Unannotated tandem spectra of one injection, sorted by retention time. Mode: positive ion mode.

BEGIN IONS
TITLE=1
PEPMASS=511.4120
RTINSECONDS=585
142.938 73
227.140 124
228.148 36
254.250 66
255.250 23
282.277 17
445.291 14
509.304 18
509.497 40
511.412 999
END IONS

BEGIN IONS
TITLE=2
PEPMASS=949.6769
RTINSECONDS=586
117.092 865
175.132 681
215.144 525
233.173 658
244.165 656
273.188 606
679.456 535
945.644 841
946.146 999
946.651 564
END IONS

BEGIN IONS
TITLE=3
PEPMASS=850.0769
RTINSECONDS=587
99.080 140
175.135 144
679.518 214
680.539 172
808.005 100
845.623 97
847.081 453
847.600 383
848.093 132
850.082 999
END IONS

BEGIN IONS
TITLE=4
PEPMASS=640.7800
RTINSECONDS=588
81.031 611
247.830 592
273.184 500
325.199 513
389.251 657
438.290 809
438.795 586
447.294 999
505.335 565
621.416 559
END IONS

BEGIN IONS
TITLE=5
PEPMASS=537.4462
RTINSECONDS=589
158.112 25
193.120 25
264.272 51
282.279 171
283.294 28
299.314 82
520.518 37
535.398 22
535.421 23
537.447 999
END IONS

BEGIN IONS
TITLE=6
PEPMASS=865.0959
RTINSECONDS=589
117.089 117
244.167 153
860.575 149
860.927 177
861.252 208
862.123 161
862.608 314
863.129 137
863.562 283
865.099 999
END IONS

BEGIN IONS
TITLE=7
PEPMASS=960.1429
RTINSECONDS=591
87.045 85
447.297 64
679.459 64
795.548 64
936.646 67
937.143 95
957.162 166
957.666 161
958.185 334
960.144 999
END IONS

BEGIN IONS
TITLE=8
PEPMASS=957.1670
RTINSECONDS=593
87.044 704
621.417 277
679.452 204
680.465 220
795.550 269
936.640 492
937.141 476
954.675 249
955.186 330
957.162 999
END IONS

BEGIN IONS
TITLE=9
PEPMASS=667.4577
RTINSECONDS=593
117.090 100
157.104 69
305.875 68
447.294 81
499.378 137
512.416 69
664.454 91
665.523 72
665.953 92
667.460 999
END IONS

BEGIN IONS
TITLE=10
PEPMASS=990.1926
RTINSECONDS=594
87.044 59
986.194 69
986.666 69
986.717 53
987.174 53
987.226 85
987.715 178
988.216 107
988.676 454
990.189 999
END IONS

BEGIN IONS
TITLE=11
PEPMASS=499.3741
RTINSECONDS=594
133.023 192
197.082 72
258.919 59
264.277 55
319.213 68
411.219 57
419.421 65
450.357 63
497.279 96
499.372 999
END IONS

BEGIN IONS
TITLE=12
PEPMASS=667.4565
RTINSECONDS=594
99.081 81
117.091 113
186.123 71
389.250 75
438.289 61
499.378 75
664.475 71
665.463 65
665.809 73
667.461 999
END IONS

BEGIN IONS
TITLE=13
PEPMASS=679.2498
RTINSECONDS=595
337.108 546
338.108 162
365.135 999
366.140 232
631.404 59
675.518 240
676.471 68
676.521 156
677.407 356
677.529 109
END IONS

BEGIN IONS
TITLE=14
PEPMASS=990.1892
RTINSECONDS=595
175.133 42
389.248 31
679.454 47
986.201 37
986.697 40
987.211 134
987.711 198
988.204 102
988.676 275
990.192 999
END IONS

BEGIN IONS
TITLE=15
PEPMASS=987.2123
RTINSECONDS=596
505.328 98
679.463 148
737.507 99
795.549 171
853.587 176
969.676 114
983.695 191
984.755 169
985.235 110
987.208 999
END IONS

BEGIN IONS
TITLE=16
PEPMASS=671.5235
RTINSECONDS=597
387.252 134
667.789 999
668.124 886
668.460 503
668.791 214
669.134 49
669.436 148
669.505 75
669.933 69
671.520 230
END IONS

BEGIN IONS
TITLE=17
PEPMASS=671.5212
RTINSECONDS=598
387.251 159
667.459 65
667.792 999
668.125 932
668.461 559
668.794 147
669.132 108
669.433 124
669.504 55
671.519 183
END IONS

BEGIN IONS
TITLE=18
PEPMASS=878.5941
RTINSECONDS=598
99.080 78
855.591 133
874.126 82
874.633 94
875.649 132
876.114 187
876.623 460
876.717 80
876.943 77
878.605 999
END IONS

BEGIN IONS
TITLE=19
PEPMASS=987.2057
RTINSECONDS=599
87.046 174
175.134 109
505.340 103
621.421 95
679.468 134
737.508 124
795.545 96
966.152 103
985.240 141
987.211 999
END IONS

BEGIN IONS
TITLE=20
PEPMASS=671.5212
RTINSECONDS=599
387.251 112
667.456 62
667.792 999
668.126 888
668.458 497
668.793 215
669.129 86
669.429 62
669.938 41
671.522 147
END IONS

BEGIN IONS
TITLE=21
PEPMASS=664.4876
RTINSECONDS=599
81.032 545
99.082 617
117.091 557
247.834 483
267.180 999
305.876 662
409.268 518
447.291 543
505.343 555
621.422 493
END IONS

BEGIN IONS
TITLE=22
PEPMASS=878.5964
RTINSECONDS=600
856.095 48
860.243 44
874.096 66
874.143 43
874.614 120
875.101 93
875.651 46
876.112 172
876.624 254
878.599 999
END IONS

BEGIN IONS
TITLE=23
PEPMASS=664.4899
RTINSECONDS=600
99.079 927
117.093 826
175.134 598
186.124 754
247.830 800
344.905 616
447.292 999
505.332 684
563.376 696
621.414 833
END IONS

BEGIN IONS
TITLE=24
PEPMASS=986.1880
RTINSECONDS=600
87.043 306
447.291 191
505.336 148
621.419 174
679.460 247
737.494 190
795.545 196
983.704 284
984.203 161
986.184 999
END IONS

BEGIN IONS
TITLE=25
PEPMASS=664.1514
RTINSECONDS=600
81.031 685
117.091 999
186.124 645
389.254 856
409.270 681
438.287 737
447.295 899
505.334 675
563.381 775
621.422 916
END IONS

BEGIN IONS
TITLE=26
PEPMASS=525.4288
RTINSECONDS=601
140.975 75
142.942 100
159.115 83
190.899 97
227.140 159
522.558 100
522.596 298
522.877 78
523.602 100
525.427 999
END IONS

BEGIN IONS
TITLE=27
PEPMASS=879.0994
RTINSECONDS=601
87.045 122
792.039 69
855.582 83
856.084 86
857.098 68
875.642 62
876.110 177
876.621 182
877.126 196
879.095 999
END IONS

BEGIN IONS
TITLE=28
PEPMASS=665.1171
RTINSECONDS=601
81.031 743
99.080 720
117.092 943
267.176 999
305.870 632
438.286 640
447.295 627
505.337 800
563.377 632
621.424 670
END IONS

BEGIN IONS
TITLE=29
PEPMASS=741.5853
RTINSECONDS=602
87.044 54
337.103 80
389.252 57
464.281 40
738.513 54
738.746 50
739.537 72
739.580 84
739.810 43
741.580 999
END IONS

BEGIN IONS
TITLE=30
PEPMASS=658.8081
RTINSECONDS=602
117.091 881
215.145 957
247.830 999
267.177 858
317.176 782
380.249 778
438.294 843
447.297 980
467.306 839
496.335 994
END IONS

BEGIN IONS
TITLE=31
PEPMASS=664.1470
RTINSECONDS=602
81.032 743
87.044 671
99.080 694
247.828 633
305.873 764
389.252 999
409.269 916
447.294 778
563.377 868
621.423 906
END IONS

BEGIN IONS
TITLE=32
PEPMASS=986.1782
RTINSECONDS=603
87.044 196
117.093 179
563.380 231
621.420 222
737.501 221
795.536 173
911.631 187
965.663 256
966.156 241
986.185 999
END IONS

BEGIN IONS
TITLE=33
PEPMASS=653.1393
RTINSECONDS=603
81.031 49
117.090 150
215.150 72
244.167 52
317.171 121
337.104 999
338.109 272
447.304 48
650.486 57
651.500 108
END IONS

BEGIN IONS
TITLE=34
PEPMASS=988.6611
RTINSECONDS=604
87.044 85
679.463 63
737.499 70
795.545 56
853.579 55
965.654 69
966.166 78
986.184 193
986.683 276
988.664 999
END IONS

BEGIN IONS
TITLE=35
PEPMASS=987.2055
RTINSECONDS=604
87.044 318
563.381 166
621.420 159
679.463 120
737.501 203
795.548 149
965.673 135
966.165 113
966.656 126
987.208 999
END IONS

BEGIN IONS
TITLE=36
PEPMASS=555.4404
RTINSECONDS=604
87.042 108
142.939 243
215.104 106
247.968 82
513.298 100
514.291 78
552.474 129
553.349 286
553.854 167
555.437 999
END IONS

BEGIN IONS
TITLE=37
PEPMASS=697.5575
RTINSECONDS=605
387.211 31
694.562 36
694.976 46
695.233 67
695.481 70
695.518 79
695.559 70
695.733 33
695.974 38
697.557 999
END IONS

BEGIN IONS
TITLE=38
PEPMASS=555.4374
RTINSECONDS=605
171.118 293
215.111 525
531.304 284
552.457 999
552.634 534
553.256 293
553.336 517
553.375 620
553.474 405
553.852 396
END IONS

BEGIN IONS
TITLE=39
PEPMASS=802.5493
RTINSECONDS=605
87.045 570
117.093 247
203.125 243
229.140 283
783.535 457
798.562 243
799.526 255
799.603 999
800.544 951
800.878 518
END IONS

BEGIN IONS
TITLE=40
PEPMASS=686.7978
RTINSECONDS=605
255.232 246
385.237 251
403.250 204
616.528 175
667.788 222
683.443 186
683.521 549
684.519 186
684.809 275
686.803 999
END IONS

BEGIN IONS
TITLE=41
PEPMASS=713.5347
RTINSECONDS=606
371.232 56
401.228 999
402.234 356
403.234 83
667.781 73
710.485 94
710.815 222
711.144 180
711.514 167
713.534 908
END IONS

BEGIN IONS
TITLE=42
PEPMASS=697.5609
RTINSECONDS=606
87.047 35
389.234 42
411.261 48
639.490 35
694.480 47
694.977 58
695.485 112
695.519 99
695.986 54
697.559 999
END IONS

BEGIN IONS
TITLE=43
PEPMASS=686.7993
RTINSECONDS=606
186.132 137
403.250 142
667.790 156
668.132 167
683.422 109
683.540 118
684.449 195
684.550 94
685.167 99
686.806 999
END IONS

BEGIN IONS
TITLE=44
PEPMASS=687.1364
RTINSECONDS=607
117.091 187
380.247 124
403.236 117
616.503 143
667.789 129
668.140 103
684.539 181
685.442 331
685.483 471
687.135 999
END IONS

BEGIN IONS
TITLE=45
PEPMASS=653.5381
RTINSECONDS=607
137.106 45
195.148 44
317.170 84
337.105 999
338.109 213
339.108 40
341.211 32
651.438 66
651.963 34
653.528 429
END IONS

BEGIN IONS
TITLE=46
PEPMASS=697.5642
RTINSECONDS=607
80.949 64
389.224 63
403.246 49
443.281 50
673.447 56
694.540 77
695.244 87
695.508 164
695.996 108
697.561 999
END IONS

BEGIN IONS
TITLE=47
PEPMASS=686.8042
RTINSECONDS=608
115.075 100
215.145 89
247.827 127
403.245 166
505.332 113
679.457 158
683.496 148
684.485 127
684.528 151
686.801 999
END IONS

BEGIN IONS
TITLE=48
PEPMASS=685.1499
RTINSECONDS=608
186.127 458
273.189 329
312.203 500
380.241 323
403.257 317
614.357 317
679.468 376
681.604 452
683.526 999
685.157 534
END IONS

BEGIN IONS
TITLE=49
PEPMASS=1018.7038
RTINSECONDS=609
87.045 75
563.400 49
911.626 42
989.682 51
994.666 48
1015.228 126
1015.718 157
1016.226 188
1016.713 160
1018.707 999
END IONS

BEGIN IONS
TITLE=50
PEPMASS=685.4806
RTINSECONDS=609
99.080 541
117.093 999
186.127 614
203.132 752
233.179 669
380.245 898
409.264 578
682.466 559
682.522 678
683.525 761
END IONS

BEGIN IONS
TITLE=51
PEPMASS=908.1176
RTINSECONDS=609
117.092 143
629.396 162
834.563 143
885.124 196
903.592 156
904.601 148
905.120 188
905.637 420
906.144 283
908.116 999
END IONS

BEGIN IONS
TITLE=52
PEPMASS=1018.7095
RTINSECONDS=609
99.079 34
115.074 42
117.094 37
175.135 44
389.257 37
1015.203 63
1015.710 100
1016.223 175
1016.735 114
1018.706 999
END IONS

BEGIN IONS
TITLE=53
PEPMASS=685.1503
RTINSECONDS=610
87.043 818
117.095 782
175.138 500
233.186 413
267.182 478
305.872 420
403.244 413
438.294 434
681.547 485
683.548 999
END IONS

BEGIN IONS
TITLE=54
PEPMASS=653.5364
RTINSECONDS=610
337.104 999
338.108 280
339.113 36
371.253 52
651.448 53
651.538 36
653.532 766
END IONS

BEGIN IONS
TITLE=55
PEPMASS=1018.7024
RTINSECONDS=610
87.043 27
157.128 29
795.551 33
994.684 50
995.184 41
1015.211 81
1015.701 78
1016.228 144
1016.724 189
1018.701 999
END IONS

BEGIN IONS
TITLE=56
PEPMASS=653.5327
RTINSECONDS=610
337.105 999
338.109 160
651.498 52
653.534 632
END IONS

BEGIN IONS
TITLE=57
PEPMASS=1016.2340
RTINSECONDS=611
87.043 445
389.256 345
447.289 271
505.338 241
621.417 362
994.678 408
995.184 329
995.676 300
1013.735 404
1016.228 999
END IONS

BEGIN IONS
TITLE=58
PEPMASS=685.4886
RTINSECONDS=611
87.045 494
117.090 999
186.127 389
215.145 603
302.208 420
325.223 505
447.303 408
621.421 560
683.449 517
683.552 502
END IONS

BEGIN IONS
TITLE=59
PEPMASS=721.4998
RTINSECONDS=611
90.979 63
419.252 127
675.493 999
676.499 350
677.505 87
678.505 77
718.585 63
719.457 60
719.503 143
719.997 63
END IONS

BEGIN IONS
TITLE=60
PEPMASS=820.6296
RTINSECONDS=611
653.513 499
654.517 225
655.515 97
749.540 91
750.567 65
817.072 76
817.565 112
817.630 75
818.081 74
820.627 999
END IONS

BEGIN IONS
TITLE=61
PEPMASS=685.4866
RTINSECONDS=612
117.089 430
175.133 389
267.181 227
305.870 241
325.221 225
467.817 277
505.336 241
679.468 295
683.521 244
685.487 999
END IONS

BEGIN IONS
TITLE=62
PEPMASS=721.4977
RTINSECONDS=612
301.210 71
302.213 43
419.257 71
675.494 999
676.498 330
677.498 78
685.437 56
719.161 38
719.533 73
721.491 71
END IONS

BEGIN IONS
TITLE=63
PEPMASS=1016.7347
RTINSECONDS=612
87.046 319
117.091 270
737.506 208
795.550 229
994.690 206
995.195 400
995.678 231
1013.761 225
1015.207 993
1016.734 999
END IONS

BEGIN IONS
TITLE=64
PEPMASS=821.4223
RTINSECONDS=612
305.882 77
529.361 68
653.512 999
654.515 376
655.511 83
656.535 69
817.597 99
817.669 66
818.574 171
819.575 100
END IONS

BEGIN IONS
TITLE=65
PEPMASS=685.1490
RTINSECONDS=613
87.044 999
99.081 526
117.089 647
175.132 515
215.144 740
267.178 611
496.329 563
505.337 554
679.472 526
685.150 686
END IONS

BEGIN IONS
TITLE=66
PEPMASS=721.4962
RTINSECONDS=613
301.211 58
419.250 117
653.511 52
675.492 999
676.496 483
677.501 108
678.538 52
685.445 88
719.508 59
719.573 101
END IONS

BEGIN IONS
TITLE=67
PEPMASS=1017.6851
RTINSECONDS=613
87.044 84
117.090 55
447.290 44
621.420 69
911.631 41
994.679 59
995.191 97
1015.206 203
1015.706 189
1017.686 999
END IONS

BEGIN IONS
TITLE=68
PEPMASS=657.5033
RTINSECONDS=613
279.100 48
317.170 770
318.179 278
319.185 82
361.229 117
653.533 193
654.428 95
654.536 487
655.535 328
657.506 999
END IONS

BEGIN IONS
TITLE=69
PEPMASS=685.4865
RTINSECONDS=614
87.045 492
117.091 844
175.133 546
186.125 518
244.167 757
267.176 999
447.297 532
563.380 495
621.421 602
679.468 556
END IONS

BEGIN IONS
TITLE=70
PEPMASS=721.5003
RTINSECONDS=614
87.042 118
117.090 97
301.211 104
337.107 89
419.249 193
420.255 127
675.493 999
676.502 377
685.435 427
719.999 129
END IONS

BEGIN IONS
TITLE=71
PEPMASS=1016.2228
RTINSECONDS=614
87.044 443
447.293 143
621.431 198
737.496 193
795.550 208
994.680 391
995.177 147
995.685 222
1013.728 250
1016.225 999
END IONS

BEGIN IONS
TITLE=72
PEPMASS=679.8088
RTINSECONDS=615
117.091 301
337.106 460
365.137 999
439.204 477
495.266 435
551.331 618
607.396 412
663.455 750
664.462 352
677.411 462
END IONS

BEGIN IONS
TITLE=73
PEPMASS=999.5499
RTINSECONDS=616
337.105 999
338.109 158
339.111 43
685.435 157
686.442 89
END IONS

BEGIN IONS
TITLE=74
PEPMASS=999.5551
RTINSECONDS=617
337.104 999
338.107 158
685.437 173
686.441 83
END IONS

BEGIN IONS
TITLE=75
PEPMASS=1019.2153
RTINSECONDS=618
87.044 19
737.507 18
994.675 20
1015.205 42
1015.709 56
1016.231 141
1016.736 125
1017.235 111
1017.688 226
1019.212 999
END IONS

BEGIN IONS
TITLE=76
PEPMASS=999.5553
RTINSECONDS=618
337.106 999
338.109 179
685.436 145
686.449 42
END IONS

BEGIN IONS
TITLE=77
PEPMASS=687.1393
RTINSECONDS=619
99.081 24
117.090 26
247.831 42
305.871 29
679.462 31
685.151 44
685.439 787
687.139 999
END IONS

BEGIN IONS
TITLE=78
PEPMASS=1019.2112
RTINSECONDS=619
621.423 28
737.502 23
795.537 24
1015.206 30
1015.716 37
1016.228 141
1016.736 168
1017.234 76
1017.682 185
1019.212 999
END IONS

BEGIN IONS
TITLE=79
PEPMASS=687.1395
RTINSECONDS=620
117.091 28
247.832 26
267.179 24
305.874 26
447.295 34
467.307 25
679.466 27
685.150 41
685.437 585
687.138 999
END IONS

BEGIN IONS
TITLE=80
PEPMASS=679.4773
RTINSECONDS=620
117.091 217
247.831 253
337.105 507
365.137 999
366.140 235
389.253 263
447.292 226
495.266 241
663.457 347
677.410 363
END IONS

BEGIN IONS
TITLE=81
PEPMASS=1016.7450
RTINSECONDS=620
99.079 220
175.134 204
505.334 229
621.426 314
679.463 338
737.507 378
795.547 271
853.579 257
1015.209 229
1016.732 999
END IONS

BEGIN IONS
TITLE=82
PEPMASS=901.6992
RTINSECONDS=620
284.268 80
897.676 82
897.978 83
898.655 133
899.290 76
899.622 495
899.703 173
899.897 129
899.957 428
901.693 999
END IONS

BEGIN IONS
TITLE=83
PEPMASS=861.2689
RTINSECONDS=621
267.182 78
409.267 63
419.252 62
857.667 520
858.300 95
858.678 253
859.301 91
859.620 221
859.677 131
861.262 999
END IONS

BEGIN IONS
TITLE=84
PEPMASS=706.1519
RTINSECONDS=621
117.091 233
365.137 981
366.137 303
686.801 395
687.136 503
687.467 449
703.830 145
704.161 157
704.482 287
706.153 999
END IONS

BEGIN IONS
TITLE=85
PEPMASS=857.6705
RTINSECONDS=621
87.045 180
467.311 275
496.830 193
679.463 141
802.894 224
853.589 216
853.641 197
854.630 237
855.629 252
857.670 999
END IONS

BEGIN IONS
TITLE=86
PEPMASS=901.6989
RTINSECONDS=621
87.041 114
897.679 84
897.966 84
898.300 128
898.648 127
899.115 98
899.288 142
899.630 479
899.960 512
901.696 999
END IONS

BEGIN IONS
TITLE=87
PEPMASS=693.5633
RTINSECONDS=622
87.045 69
101.093 44
273.180 46
385.231 44
690.472 63
690.537 51
691.460 323
691.519 60
691.801 77
693.564 999
END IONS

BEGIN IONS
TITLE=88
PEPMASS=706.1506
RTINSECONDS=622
365.138 999
366.140 233
686.794 333
687.139 382
687.472 180
702.538 124
703.552 150
703.824 172
704.472 321
706.148 872
END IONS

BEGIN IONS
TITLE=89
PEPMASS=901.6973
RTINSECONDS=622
283.265 112
284.267 135
687.151 117
897.696 121
898.311 163
898.690 141
899.628 633
899.960 556
900.126 109
901.699 999
END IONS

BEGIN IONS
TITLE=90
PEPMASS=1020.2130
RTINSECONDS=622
795.548 40
1016.225 85
1016.737 117
1017.239 77
1017.688 120
1018.185 114
1018.709 999
1020.214 330
END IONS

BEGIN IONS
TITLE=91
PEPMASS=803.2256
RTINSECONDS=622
87.044 195
233.174 84
283.271 104
759.528 92
800.558 164
800.606 120
800.885 108
801.232 189
801.558 115
803.225 999
END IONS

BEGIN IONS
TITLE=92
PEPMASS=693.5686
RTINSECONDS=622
117.088 33
157.125 40
385.237 39
690.457 64
690.541 49
691.353 58
691.467 170
691.558 57
691.799 52
693.567 999
END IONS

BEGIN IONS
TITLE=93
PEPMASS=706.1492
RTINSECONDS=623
117.091 127
365.136 634
366.140 279
686.800 115
687.133 182
687.470 134
704.162 99
704.465 112
704.502 98
706.148 999
END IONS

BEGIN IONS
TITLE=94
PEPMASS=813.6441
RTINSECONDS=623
561.376 78
809.589 171
810.524 119
810.592 187
810.729 86
811.537 126
811.611 265
811.892 77
812.059 174
813.645 999
END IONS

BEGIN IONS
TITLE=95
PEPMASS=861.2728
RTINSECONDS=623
612.917 102
802.899 79
853.594 76
857.669 604
858.595 95
858.675 576
859.279 178
859.620 410
859.680 228
861.266 999
END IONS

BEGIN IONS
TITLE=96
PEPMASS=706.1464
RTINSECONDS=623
87.044 98
365.138 486
686.800 141
687.141 167
687.475 117
703.819 130
704.159 126
704.476 191
704.519 112
706.148 999
END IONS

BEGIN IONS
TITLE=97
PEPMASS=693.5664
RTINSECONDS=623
87.042 46
117.089 65
200.120 55
385.239 68
413.260 47
690.497 70
690.978 84
691.464 314
691.533 49
693.566 999
END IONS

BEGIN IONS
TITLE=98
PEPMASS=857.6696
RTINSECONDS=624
117.090 84
186.124 68
467.327 66
525.352 66
795.547 74
853.584 82
853.651 86
855.620 87
855.668 73
857.671 999
END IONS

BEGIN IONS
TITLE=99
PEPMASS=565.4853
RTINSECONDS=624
215.165 39
282.279 74
310.308 57
311.315 51
527.418 41
562.337 182
562.385 57
563.335 102
563.380 81
565.481 999
END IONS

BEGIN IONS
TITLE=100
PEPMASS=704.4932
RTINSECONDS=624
87.044 372
175.133 139
200.121 314
233.175 173
365.134 999
366.139 167
419.255 177
701.537 231
702.555 134
704.492 808
END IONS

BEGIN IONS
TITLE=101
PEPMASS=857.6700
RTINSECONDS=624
186.125 93
283.265 111
284.267 60
409.267 65
853.536 60
853.591 80
854.573 108
854.630 65
855.649 80
857.669 999
END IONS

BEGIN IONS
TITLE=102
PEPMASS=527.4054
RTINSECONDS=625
137.101 106
161.056 242
280.260 93
413.229 90
525.025 90
525.198 106
525.289 167
525.367 90
525.479 90
527.404 999
END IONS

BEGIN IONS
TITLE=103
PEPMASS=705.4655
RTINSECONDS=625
81.032 81
186.123 60
365.133 371
419.257 96
679.456 92
687.468 66
702.531 65
703.534 67
703.823 277
705.469 999
END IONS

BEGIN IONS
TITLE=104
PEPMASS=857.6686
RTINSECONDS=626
99.080 48
117.091 54
283.264 53
496.326 75
525.353 46
583.392 51
612.417 46
853.579 55
855.598 56
857.666 999
END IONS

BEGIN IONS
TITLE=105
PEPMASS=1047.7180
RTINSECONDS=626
81.031 46
87.044 153
117.091 79
203.120 38
1024.702 57
1044.223 178
1044.726 180
1045.239 215
1045.745 113
1047.713 999
END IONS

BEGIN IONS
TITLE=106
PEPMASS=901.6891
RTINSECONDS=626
559.522 99
897.659 47
898.654 72
898.959 44
899.131 54
899.263 76
899.625 359
899.759 53
899.954 412
901.695 999
END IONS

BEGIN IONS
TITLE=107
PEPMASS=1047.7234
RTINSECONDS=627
87.044 64
101.099 28
117.090 29
1023.699 52
1024.704 32
1044.222 95
1044.727 125
1045.244 107
1045.746 72
1047.717 999
END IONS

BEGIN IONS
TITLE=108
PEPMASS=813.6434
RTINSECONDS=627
87.045 55
283.263 46
365.240 24
423.077 21
810.554 21
810.609 35
811.579 55
811.661 36
812.046 22
813.645 999
END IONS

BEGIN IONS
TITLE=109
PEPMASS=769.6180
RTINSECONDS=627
283.266 43
469.288 69
487.980 49
527.422 43
631.586 62
765.649 57
766.594 67
767.588 177
767.654 72
769.615 999
END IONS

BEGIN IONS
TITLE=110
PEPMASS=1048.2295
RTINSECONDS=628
87.043 43
117.090 50
1023.702 57
1044.231 137
1044.737 121
1045.236 167
1045.751 131
1046.263 111
1046.707 939
1048.229 999
END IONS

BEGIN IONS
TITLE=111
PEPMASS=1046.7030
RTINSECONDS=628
87.045 76
621.421 54
795.544 47
1023.710 66
1024.204 96
1024.715 40
1042.754 39
1044.231 134
1044.727 112
1046.706 999
END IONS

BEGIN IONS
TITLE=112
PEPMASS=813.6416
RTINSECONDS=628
81.031 23
175.129 22
284.270 24
701.524 22
809.609 25
809.708 22
810.618 27
810.704 21
811.620 82
813.645 999
END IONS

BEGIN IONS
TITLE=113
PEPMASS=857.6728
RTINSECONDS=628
117.089 50
283.265 44
284.264 31
467.316 45
554.875 36
612.415 38
737.501 35
853.580 43
855.637 55
857.670 999
END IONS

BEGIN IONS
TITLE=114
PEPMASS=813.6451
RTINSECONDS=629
99.081 36
283.261 29
337.106 24
701.513 72
809.596 24
809.725 38
810.588 34
811.609 78
812.076 24
813.643 999
END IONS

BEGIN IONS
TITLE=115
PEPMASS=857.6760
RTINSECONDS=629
175.130 46
284.271 42
409.265 32
496.337 40
679.459 34
853.612 36
853.706 47
855.162 35
855.623 38
857.670 999
END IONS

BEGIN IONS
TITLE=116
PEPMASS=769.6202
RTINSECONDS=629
101.072 100
284.267 42
487.281 50
487.307 64
701.503 58
765.602 46
766.551 59
767.586 159
767.782 45
769.619 999
END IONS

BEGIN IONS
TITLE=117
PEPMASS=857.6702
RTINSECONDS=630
283.260 28
467.310 45
563.380 29
670.457 26
670.945 27
853.604 42
854.610 29
855.574 29
855.634 46
857.673 999
END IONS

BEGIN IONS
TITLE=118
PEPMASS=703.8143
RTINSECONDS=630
87.044 777
99.080 828
175.131 658
363.914 577
365.135 999
467.314 669
505.333 747
679.461 651
701.523 684
703.816 840
END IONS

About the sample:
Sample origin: Homo sapiens
Instrument: maXis
Study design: Stool samples from people who do or do not consume fermented foods were analysed by untargeted LC-MS/MS to find metabolites linked to fermented food consumption. Samples come from a 4-week longitudinal cohort.
Material: feces
Data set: Danone fermentation study
